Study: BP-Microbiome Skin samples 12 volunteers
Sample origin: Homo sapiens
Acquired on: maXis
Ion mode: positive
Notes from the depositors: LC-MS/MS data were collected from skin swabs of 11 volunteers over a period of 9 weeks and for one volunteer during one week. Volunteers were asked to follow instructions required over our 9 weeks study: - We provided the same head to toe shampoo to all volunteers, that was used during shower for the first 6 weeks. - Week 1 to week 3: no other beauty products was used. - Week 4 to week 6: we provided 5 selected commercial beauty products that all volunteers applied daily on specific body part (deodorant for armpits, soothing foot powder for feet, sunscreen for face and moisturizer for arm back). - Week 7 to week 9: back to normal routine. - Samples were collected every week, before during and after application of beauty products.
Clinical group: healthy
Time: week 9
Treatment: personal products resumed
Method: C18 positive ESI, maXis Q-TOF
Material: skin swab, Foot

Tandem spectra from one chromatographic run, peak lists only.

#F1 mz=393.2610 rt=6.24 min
131.984 | 25,
235.930 | 16,
237.107 | 19,
263.917 | 29,
271.256 | 23,
297.239 | 100,
313.712 | 24,
325.163 | 23,
329.201 | 22,
331.216 | 20,
341.247 | 18,
369.200 | 19,
377.180 | 18,
393.259 | 45

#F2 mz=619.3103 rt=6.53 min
86.119 | 8,
95.087 | 9,
133.082 | 8,
143.107 | 9,
161.095 | 11,
241.189 | 8,
254.064 | 9,
295.226 | 10,
381.191 | 8,
499.356 | 25,
515.353 | 10,
528.213 | 8,
611.070 | 8,
619.310 | 100

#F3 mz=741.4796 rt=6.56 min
89.062 | 23,
111.120 | 20,
161.095 | 17,
177.115 | 15,
178.119 | 18,
209.117 | 15,
266.176 | 17,
301.264 | 15,
411.154 | 19,
481.317 | 16,
515.164 | 16,
644.493 | 100,
645.494 | 34,
676.820 | 17

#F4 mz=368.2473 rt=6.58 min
89.056 | 71,
107.071 | 100,
113.135 | 44,
189.125 | 36,
221.158 | 50,
229.116 | 35,
260.168 | 48,
276.201 | 35,
277.208 | 37,
289.076 | 41,
292.211 | 54,
351.231 | 41,
351.716 | 37,
366.132 | 53

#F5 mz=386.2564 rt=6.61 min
107.068 | 100,
113.057 | 39,
125.097 | 33,
187.026 | 56,
238.772 | 33,
273.885 | 60,
288.019 | 35,
289.272 | 98,
295.089 | 37,
343.215 | 35,
351.250 | 35,
359.181 | 31,
368.303 | 35,
384.181 | 42

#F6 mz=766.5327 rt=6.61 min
133.087 | 72,
158.975 | 97,
176.114 | 100,
177.116 | 79,
178.096 | 68,
203.095 | 67,
203.177 | 73,
233.159 | 77,
273.096 | 67,
281.138 | 71,
287.685 | 69,
425.211 | 71,
468.240 | 83,
688.533 | 81

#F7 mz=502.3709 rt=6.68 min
93.066 | 55,
105.069 | 61,
157.008 | 49,
163.132 | 51,
175.100 | 66,
185.076 | 54,
247.204 | 85,
299.253 | 56,
337.283 | 50,
343.219 | 56,
485.352 | 80,
486.352 | 100,
487.345 | 51,
502.366 | 76

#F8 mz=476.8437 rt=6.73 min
80.055 | 40,
89.062 | 38,
133.086 | 56,
155.106 | 37,
166.093 | 45,
190.124 | 37,
195.126 | 35,
213.039 | 35,
377.328 | 100,
377.732 | 37,
384.245 | 66,
384.360 | 37,
393.250 | 49,
399.306 | 55

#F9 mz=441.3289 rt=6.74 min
89.059 | 88,
124.085 | 60,
133.087 | 100,
144.079 | 45,
168.106 | 47,
177.113 | 60,
199.126 | 64,
221.136 | 45,
232.153 | 49,
265.173 | 48,
340.709 | 62,
349.215 | 59,
433.314 | 62,
433.811 | 74

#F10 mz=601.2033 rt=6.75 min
123.077 | 13,
133.092 | 13,
178.114 | 11,
233.073 | 17,
281.254 | 11,
283.179 | 11,
381.097 | 24,
419.304 | 13,
447.269 | 14,
479.166 | 22,
518.314 | 12,
583.446 | 20,
593.910 | 11,
601.209 | 100

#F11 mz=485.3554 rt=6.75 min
89.058 | 56,
101.089 | 53,
133.086 | 49,
222.138 | 52,
288.184 | 49,
313.758 | 51,
384.232 | 100,
393.247 | 49,
395.228 | 96,
440.693 | 48,
475.920 | 57,
476.848 | 81,
477.354 | 64,
479.317 | 50

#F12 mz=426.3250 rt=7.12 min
102.070 | 58,
133.086 | 80,
141.164 | 47,
151.097 | 50,
184.895 | 63,
188.104 | 52,
197.103 | 50,
239.155 | 45,
318.200 | 72,
326.715 | 67,
347.323 | 62,
417.817 | 100,
418.820 | 51,
418.860 | 46

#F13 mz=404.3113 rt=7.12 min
129.020 | 100,
133.088 | 89,
134.093 | 50,
189.109 | 62,
243.157 | 53,
271.259 | 70,
279.204 | 50,
296.189 | 54,
296.682 | 51,
304.694 | 49,
307.194 | 66,
388.260 | 47,
396.290 | 48,
396.794 | 47

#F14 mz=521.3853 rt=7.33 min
89.060 | 88,
117.096 | 33,
133.086 | 63,
197.227 | 37,
221.143 | 44,
265.160 | 42,
289.160 | 35,
329.313 | 39,
382.337 | 35,
406.245 | 37,
512.875 | 100,
513.364 | 38,
515.350 | 49,
521.382 | 59

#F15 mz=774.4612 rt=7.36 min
107.092 | 22,
184.133 | 24,
205.123 | 18,
243.129 | 17,
328.199 | 18,
411.190 | 20,
433.130 | 20,
670.432 | 17,
677.478 | 100,
678.478 | 48,
679.482 | 20,
757.422 | 16,
771.486 | 17,
771.522 | 18

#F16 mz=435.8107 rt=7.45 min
90.975 | 61,
102.073 | 68,
127.146 | 60,
155.109 | 71,
177.114 | 94,
201.077 | 60,
210.115 | 64,
217.240 | 62,
243.151 | 71,
295.219 | 59,
329.183 | 62,
339.280 | 100,
421.349 | 87,
427.797 | 60

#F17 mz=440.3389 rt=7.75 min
89.061 | 76,
102.073 | 33,
133.087 | 45,
135.109 | 28,
166.091 | 47,
177.111 | 27,
188.112 | 40,
219.903 | 28,
318.193 | 100,
329.186 | 47,
371.243 | 32,
431.823 | 99,
432.319 | 34,
434.347 | 34

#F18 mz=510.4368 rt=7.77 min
99.116 | 65,
140.072 | 63,
183.212 | 61,
189.158 | 64,
195.174 | 56,
283.169 | 61,
309.277 | 78,
448.291 | 58,
462.857 | 100,
464.844 | 60,
465.383 | 77,
493.413 | 83,
494.411 | 61,
495.414 | 64

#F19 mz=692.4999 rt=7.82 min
133.082 | 5,
141.095 | 6,
201.151 | 6,
242.856 | 5,
243.129 | 7,
281.251 | 10,
378.718 | 5,
464.762 | 5,
607.958 | 6,
688.556 | 5,
689.560 | 7,
689.994 | 6,
690.557 | 7,
692.498 | 100

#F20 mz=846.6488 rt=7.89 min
112.921 | 17,
115.111 | 18,
117.089 | 17,
133.082 | 13,
146.095 | 16,
173.154 | 49,
193.160 | 13,
231.189 | 20,
256.265 | 13,
281.191 | 15,
363.789 | 13,
685.187 | 18,
750.054 | 15,
846.648 | 100

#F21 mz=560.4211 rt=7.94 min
208.135 | 19,
213.114 | 19,
225.262 | 17,
227.035 | 18,
250.182 | 18,
301.209 | 19,
356.913 | 18,
439.758 | 19,
465.778 | 18,
486.994 | 20,
542.457 | 19,
551.906 | 19,
557.476 | 25,
560.423 | 100

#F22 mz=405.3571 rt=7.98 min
87.049 | 30,
89.060 | 36,
107.068 | 29,
133.085 | 28,
159.135 | 27,
195.127 | 100,
196.131 | 32,
211.244 | 30,
224.892 | 33,
227.140 | 27,
240.045 | 26,
244.921 | 29,
356.080 | 26,
391.333 | 35

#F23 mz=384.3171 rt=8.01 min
165.988 | 23,
193.196 | 21,
216.927 | 14,
249.918 | 15,
255.117 | 15,
256.968 | 19,
299.883 | 16,
339.213 | 16,
360.184 | 17,
367.274 | 17,
378.343 | 16,
382.336 | 20,
382.441 | 14,
384.318 | 100

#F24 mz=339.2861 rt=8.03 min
183.156 | 13,
270.844 | 19,
278.295 | 25,
279.224 | 27,
315.807 | 3,
322.312 | 25,
324.060 | 24,
337.097 | 27,
339.282 | 100

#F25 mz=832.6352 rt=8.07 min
113.131 | 38,
133.091 | 47,
140.075 | 61,
177.115 | 41,
215.107 | 44,
267.095 | 53,
314.307 | 43,
317.094 | 44,
404.726 | 44,
433.176 | 59,
518.789 | 38,
663.420 | 40,
705.463 | 41,
832.633 | 100

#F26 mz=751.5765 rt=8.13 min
100.958 | 31,
101.098 | 31,
115.080 | 27,
115.108 | 50,
116.115 | 27,
191.184 | 32,
215.137 | 29,
270.717 | 32,
272.197 | 42,
272.706 | 31,
411.259 | 32,
743.060 | 98,
749.535 | 100,
751.582 | 45

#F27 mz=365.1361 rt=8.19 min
149.027 | 44,
150.843 | 3,
158.969 | 32,
198.098 | 22,
219.058 | 28,
220.936 | 18,
226.957 | 34,
244.843 | 57,
269.191 | 14,
273.155 | 29,
322.030 | 42,
363.216 | 22,
365.138 | 100

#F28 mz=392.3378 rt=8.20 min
89.058 | 53,
90.975 | 46,
116.052 | 41,
129.093 | 40,
137.839 | 68,
149.024 | 100,
151.119 | 46,
174.112 | 61,
179.092 | 47,
180.091 | 48,
182.946 | 46,
347.328 | 93,
366.855 | 63,
375.307 | 71

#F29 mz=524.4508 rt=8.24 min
99.118 | 33,
133.086 | 33,
175.155 | 46,
177.987 | 34,
193.926 | 33,
195.116 | 59,
203.143 | 42,
283.179 | 39,
298.346 | 51,
333.180 | 34,
339.231 | 32,
507.428 | 100,
508.439 | 50,
522.596 | 59

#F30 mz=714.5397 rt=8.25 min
117.050 | 41,
133.088 | 39,
149.100 | 39,
300.296 | 42,
320.861 | 40,
365.128 | 44,
385.339 | 44,
409.853 | 37,
427.296 | 45,
454.335 | 42,
617.451 | 36,
697.213 | 37,
711.543 | 45,
714.532 | 100

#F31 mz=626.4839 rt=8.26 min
98.110 | 34,
113.137 | 38,
183.216 | 38,
184.889 | 41,
191.140 | 51,
195.123 | 42,
226.957 | 34,
229.149 | 35,
286.284 | 34,
329.305 | 39,
360.773 | 37,
393.191 | 33,
611.498 | 62,
626.483 | 100

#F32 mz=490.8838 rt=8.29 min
117.094 | 45,
125.097 | 33,
133.085 | 38,
173.155 | 100,
174.157 | 33,
233.181 | 50,
243.172 | 34,
278.182 | 39,
298.743 | 38,
348.970 | 40,
384.314 | 35,
463.356 | 69,
484.864 | 37,
489.362 | 54

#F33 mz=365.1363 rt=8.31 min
90.978 | 43,
149.020 | 5,
151.097 | 42,
167.035 | 36,
184.890 | 94,
244.097 | 38,
290.917 | 38,
298.044 | 43,
347.326 | 32,
348.316 | 48,
348.847 | 30,
351.239 | 31,
360.864 | 5,
365.138 | 100

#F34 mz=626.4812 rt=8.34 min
101.059 | 49,
132.990 | 49,
163.107 | 40,
224.252 | 44,
271.168 | 42,
283.255 | 43,
295.202 | 38,
371.235 | 52,
387.140 | 39,
456.757 | 50,
460.320 | 39,
501.236 | 50,
623.446 | 40,
626.482 | 100

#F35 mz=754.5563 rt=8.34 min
80.949 | 57,
117.095 | 67,
185.883 | 43,
226.891 | 47,
231.230 | 48,
245.104 | 43,
269.727 | 63,
330.240 | 43,
349.255 | 47,
487.147 | 58,
569.430 | 45,
711.966 | 51,
751.559 | 100,
752.083 | 43

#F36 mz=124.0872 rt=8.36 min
123.090 | 31,
123.971 | 40,
124.037 | 30,
124.086 | 100,
124.109 | 26

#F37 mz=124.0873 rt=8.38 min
107.059 | 44,
113.738 | 50,
124.088 | 100

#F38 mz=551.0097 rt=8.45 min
127.993 | 83,
133.098 | 44,
184.898 | 63,
199.134 | 46,
225.101 | 60,
248.104 | 61,
267.105 | 64,
298.349 | 40,
365.140 | 53,
421.199 | 64,
433.946 | 68,
528.501 | 74,
548.610 | 100,
549.425 | 40

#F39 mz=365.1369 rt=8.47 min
139.086 | 25,
151.092 | 19,
155.108 | 23,
164.919 | 31,
195.096 | 21,
202.897 | 21,
225.146 | 26,
253.114 | 27,
283.174 | 19,
319.289 | 23,
320.121 | 38,
347.319 | 26,
349.274 | 29,
365.138 | 100

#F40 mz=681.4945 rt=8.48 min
89.059 | 56,
144.079 | 64,
188.101 | 65,
207.137 | 57,
233.171 | 65,
252.157 | 57,
329.240 | 86,
405.354 | 65,
539.835 | 61,
548.344 | 65,
620.165 | 72,
630.255 | 64,
664.961 | 61,
681.490 | 100

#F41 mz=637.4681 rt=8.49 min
133.086 | 95,
164.104 | 32,
221.152 | 35,
225.161 | 35,
252.166 | 31,
254.143 | 34,
270.226 | 38,
329.245 | 100,
452.856 | 33,
628.950 | 62,
629.454 | 46,
629.973 | 31,
630.468 | 31,
635.491 | 57

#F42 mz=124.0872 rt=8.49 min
109.155 | 2,
124.087 | 100

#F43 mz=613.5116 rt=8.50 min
117.074 | 21,
166.091 | 30,
250.908 | 20,
283.355 | 22,
329.244 | 60,
329.280 | 20,
336.257 | 20,
422.334 | 20,
480.801 | 20,
488.377 | 22,
524.359 | 25,
597.556 | 27,
606.947 | 100,
607.456 | 30

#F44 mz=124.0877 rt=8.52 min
123.050 | 60,
123.950 | 5,
124.034 | 33,
124.087 | 100

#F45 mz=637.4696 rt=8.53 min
89.058 | 50,
90.065 | 43,
115.078 | 54,
167.104 | 42,
171.897 | 49,
184.889 | 42,
223.003 | 54,
332.857 | 44,
494.295 | 44,
615.861 | 43,
629.456 | 59,
629.954 | 44,
635.492 | 60,
637.461 | 100

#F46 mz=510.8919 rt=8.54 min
80.947 | 27,
82.950 | 27,
115.111 | 64,
117.091 | 77,
173.154 | 100,
174.158 | 27,
175.133 | 89,
231.192 | 48,
233.171 | 50,
289.233 | 25,
291.216 | 43,
382.327 | 41,
465.804 | 25,
509.346 | 32

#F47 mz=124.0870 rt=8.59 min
123.093 | 32,
124.040 | 36,
124.088 | 100

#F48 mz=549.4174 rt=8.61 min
101.067 | 73,
133.087 | 70,
183.215 | 69,
185.891 | 70,
232.134 | 100,
276.160 | 76,
320.174 | 70,
346.786 | 73,
406.255 | 83,
406.748 | 96,
483.889 | 93,
521.164 | 97,
539.567 | 99,
541.361 | 77

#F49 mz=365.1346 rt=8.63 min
107.066 | 26,
121.102 | 25,
151.099 | 24,
170.958 | 23,
184.889 | 43,
195.096 | 23,
226.951 | 26,
227.878 | 27,
233.178 | 24,
250.924 | 30,
337.910 | 28,
347.089 | 31,
347.317 | 24,
365.135 | 100

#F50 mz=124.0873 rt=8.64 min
124.032 | 27,
124.047 | 25,
124.087 | 100

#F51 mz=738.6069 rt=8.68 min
85.103 | 24,
117.091 | 27,
145.125 | 100,
146.132 | 30,
217.183 | 37,
253.216 | 25,
289.241 | 53,
329.243 | 25,
433.347 | 33,
505.409 | 34,
507.433 | 34,
602.179 | 25,
721.580 | 32,
738.601 | 33

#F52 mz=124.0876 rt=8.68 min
76.042 | 4,
124.087 | 100

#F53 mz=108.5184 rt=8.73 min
96.359 | 5,
99.006 | 42,
100.513 | 100

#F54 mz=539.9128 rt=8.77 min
101.061 | 33,
115.114 | 100,
116.114 | 35,
117.091 | 43,
173.156 | 94,
175.138 | 70,
177.123 | 30,
214.156 | 31,
231.196 | 32,
233.176 | 45,
309.235 | 35,
349.262 | 41,
371.247 | 57,
424.330 | 36

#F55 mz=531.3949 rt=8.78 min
82.946 | 54,
101.096 | 56,
115.111 | 100,
173.152 | 96,
184.892 | 50,
216.164 | 61,
226.956 | 60,
250.182 | 58,
329.818 | 49,
342.755 | 46,
369.781 | 50,
407.293 | 46,
426.409 | 63,
529.387 | 45

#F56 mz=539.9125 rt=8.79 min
76.073 | 20,
101.098 | 30,
115.113 | 100,
117.090 | 51,
162.909 | 20,
173.157 | 48,
174.159 | 28,
175.134 | 47,
231.195 | 55,
241.202 | 25,
249.204 | 48,
269.726 | 33,
307.269 | 23,
380.314 | 20

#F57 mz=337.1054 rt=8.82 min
135.115 | 32,
142.018 | 37,
151.097 | 25,
162.904 | 43,
166.083 | 30,
184.887 | 32,
208.910 | 32,
226.218 | 30,
280.212 | 22,
319.282 | 29,
320.082 | 45,
335.183 | 32,
335.336 | 32,
337.109 | 100

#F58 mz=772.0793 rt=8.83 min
108.084 | 52,
117.091 | 89,
176.138 | 52,
184.889 | 54,
203.160 | 67,
233.178 | 51,
241.205 | 50,
269.717 | 100,
309.282 | 51,
365.284 | 74,
416.306 | 55,
571.088 | 49,
704.914 | 66,
769.617 | 56

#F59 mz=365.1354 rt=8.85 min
81.059 | 33,
82.944 | 24,
88.121 | 44,
90.975 | 70,
107.964 | 31,
140.065 | 35,
144.961 | 26,
158.965 | 36,
184.890 | 59,
186.928 | 36,
202.900 | 33,
227.002 | 24,
236.927 | 26,
365.136 | 100

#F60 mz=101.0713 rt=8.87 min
101.068 | 100

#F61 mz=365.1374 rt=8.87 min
184.890 | 87,
226.953 | 90,
228.881 | 65,
239.178 | 39,
253.882 | 41,
270.893 | 47,
296.888 | 55,
319.016 | 36,
321.873 | 45,
336.899 | 51,
347.164 | 52,
347.308 | 39,
357.830 | 54,
365.140 | 100

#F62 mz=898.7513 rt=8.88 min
101.098 | 48,
159.120 | 45,
270.710 | 46,
283.261 | 94,
284.821 | 49,
300.799 | 40,
400.379 | 39,
461.759 | 41,
551.683 | 47,
564.286 | 45,
676.743 | 45,
730.626 | 41,
731.040 | 41,
898.761 | 100

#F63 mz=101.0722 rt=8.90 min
89.023 | 3,
89.940 | 3,
101.071 | 100

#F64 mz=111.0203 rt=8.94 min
92.946 | 73,
97.012 | 88,
97.063 | 32,
97.960 | 45,
100.012 | 100,
101.097 | 72,
111.022 | 86

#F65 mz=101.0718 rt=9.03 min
100.109 | 25,
100.509 | 32,
101.071 | 100

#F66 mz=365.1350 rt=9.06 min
90.977 | 53,
145.095 | 44,
151.099 | 49,
158.967 | 41,
184.892 | 95,
196.860 | 38,
206.889 | 49,
226.955 | 53,
227.970 | 47,
252.873 | 62,
348.353 | 28,
363.156 | 47,
363.250 | 31,
365.137 | 100

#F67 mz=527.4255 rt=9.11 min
133.089 | 12,
158.960 | 12,
165.088 | 11,
173.127 | 13,
190.901 | 21,
273.159 | 16,
343.060 | 12,
385.183 | 12,
389.259 | 12,
487.310 | 11,
518.875 | 12,
520.660 | 12,
525.418 | 14,
527.430 | 100

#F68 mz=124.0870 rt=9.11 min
122.965 | 7,
123.096 | 17,
124.036 | 10,
124.088 | 100

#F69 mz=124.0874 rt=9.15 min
83.936 | 10,
124.088 | 100

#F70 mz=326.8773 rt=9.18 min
90.977 | 30,
158.963 | 100,
190.898 | 30,
191.066 | 29,
192.900 | 27,
238.879 | 20,
238.919 | 19,
240.905 | 29,
251.905 | 26,
261.890 | 20,
279.905 | 30,
281.901 | 19,
309.172 | 23,
309.235 | 27

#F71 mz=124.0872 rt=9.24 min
105.951 | 28,
124.089 | 100

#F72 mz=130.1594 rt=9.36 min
111.020 | 11,
130.160 | 100

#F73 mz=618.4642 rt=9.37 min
90.976 | 48,
159.138 | 45,
173.156 | 100,
175.133 | 46,
216.927 | 61,
232.122 | 49,
233.168 | 48,
245.861 | 50,
309.344 | 59,
340.851 | 71,
405.334 | 49,
417.803 | 58,
550.739 | 65,
563.389 | 52

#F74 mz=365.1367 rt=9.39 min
80.950 | 47,
90.975 | 37,
133.092 | 41,
151.092 | 21,
182.898 | 23,
184.890 | 29,
224.094 | 23,
226.950 | 38,
227.962 | 20,
257.792 | 9,
328.812 | 9,
347.290 | 36,
363.236 | 27,
365.136 | 100

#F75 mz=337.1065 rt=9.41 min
99.117 | 38,
184.887 | 27,
190.840 | 5,
190.906 | 41,
218.876 | 38,
244.100 | 36,
320.288 | 38,
320.826 | 23,
332.144 | 40,
335.223 | 29,
337.107 | 100

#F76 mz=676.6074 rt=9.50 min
125.159 | 10,
158.963 | 14,
165.183 | 9,
183.212 | 9,
191.132 | 13,
227.212 | 10,
255.232 | 41,
269.247 | 19,
283.225 | 10,
283.264 | 100,
284.271 | 25,
297.275 | 25,
427.325 | 9,
676.606 | 50

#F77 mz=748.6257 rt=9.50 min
183.220 | 12,
200.951 | 11,
253.219 | 21,
281.247 | 100,
282.252 | 22,
283.251 | 17,
309.280 | 35,
339.323 | 16,
347.178 | 12,
414.308 | 11,
640.458 | 14,
746.574 | 12,
746.644 | 24,
748.630 | 53

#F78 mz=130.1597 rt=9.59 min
84.032 | 5,
111.020 | 10,
115.960 | 10,
116.973 | 12,
120.022 | 15,
130.160 | 100

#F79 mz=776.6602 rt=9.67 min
262.953 | 18,
267.237 | 30,
270.266 | 17,
281.247 | 70,
282.244 | 22,
283.259 | 27,
295.223 | 17,
309.276 | 43,
399.353 | 17,
422.800 | 18,
604.450 | 21,
770.793 | 22,
774.645 | 18,
776.663 | 100

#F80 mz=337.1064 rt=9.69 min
90.975 | 35,
151.097 | 51,
159.971 | 45,
160.913 | 45,
162.912 | 32,
170.971 | 47,
185.889 | 38,
190.904 | 35,
218.873 | 52,
270.968 | 34,
277.053 | 43,
319.286 | 33,
320.285 | 46,
337.103 | 100

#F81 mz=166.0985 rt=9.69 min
124.087 | 100,
149.027 | 33,
149.083 | 36,
151.163 | 13,
152.913 | 47,
166.099 | 57

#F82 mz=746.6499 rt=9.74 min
219.214 | 41,
237.238 | 17,
243.163 | 17,
281.247 | 56,
282.253 | 31,
284.186 | 19,
295.262 | 33,
309.280 | 50,
310.286 | 40,
403.970 | 17,
512.226 | 17,
564.753 | 17,
669.968 | 20,
746.651 | 100

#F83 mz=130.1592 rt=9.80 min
111.020 | 9,
130.160 | 100

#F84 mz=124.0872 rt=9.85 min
104.029 | 1,
108.057 | 6,
124.089 | 100

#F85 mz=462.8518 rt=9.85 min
85.103 | 55,
90.978 | 100,
158.971 | 40,
184.890 | 36,
222.876 | 52,
226.953 | 80,
294.884 | 54,
387.121 | 39,
393.030 | 52,
418.889 | 46,
442.322 | 49,
447.408 | 39,
449.226 | 36,
461.306 | 39

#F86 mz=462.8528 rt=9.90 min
90.976 | 34,
90.997 | 26,
99.120 | 20,
115.078 | 20,
133.087 | 21,
140.075 | 21,
158.966 | 73,
184.892 | 23,
226.952 | 100,
267.033 | 24,
352.801 | 29,
360.769 | 21,
460.282 | 26,
460.380 | 26

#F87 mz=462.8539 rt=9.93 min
82.988 | 48,
90.979 | 75,
133.085 | 39,
158.965 | 57,
210.891 | 32,
226.951 | 100,
227.959 | 34,
237.027 | 32,
259.124 | 35,
326.890 | 35,
352.813 | 39,
375.807 | 29,
394.801 | 45,
397.032 | 29

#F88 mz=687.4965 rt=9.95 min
101.096 | 32,
115.115 | 90,
117.092 | 62,
173.154 | 84,
174.154 | 65,
175.135 | 33,
185.129 | 36,
200.951 | 39,
214.156 | 40,
226.952 | 100,
231.202 | 33,
309.237 | 36,
354.877 | 32,
427.296 | 44

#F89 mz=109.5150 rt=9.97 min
78.012 | 26,
79.021 | 42,
87.004 | 46,
88.021 | 66,
90.950 | 34,
97.011 | 34,
97.032 | 33,
98.012 | 100,
99.012 | 40,
100.095 | 19,
100.930 | 32,
100.950 | 16,
101.010 | 40,
106.015 | 32

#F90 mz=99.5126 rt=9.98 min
76.930 | 10,
78.000 | 19,
79.018 | 69,
87.004 | 56,
87.021 | 12,
88.005 | 86,
88.023 | 100,
90.023 | 16,
91.026 | 33,
92.946 | 10,
96.010 | 54,
97.010 | 57,
97.028 | 76,
98.010 | 26

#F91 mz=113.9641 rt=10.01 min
76.932 | 23,
78.929 | 34,
81.015 | 44,
94.946 | 12,
96.959 | 33,
98.082 | 32,
99.003 | 12,
102.005 | 39,
108.063 | 39,
110.856 | 8,
111.016 | 39,
113.964 | 100
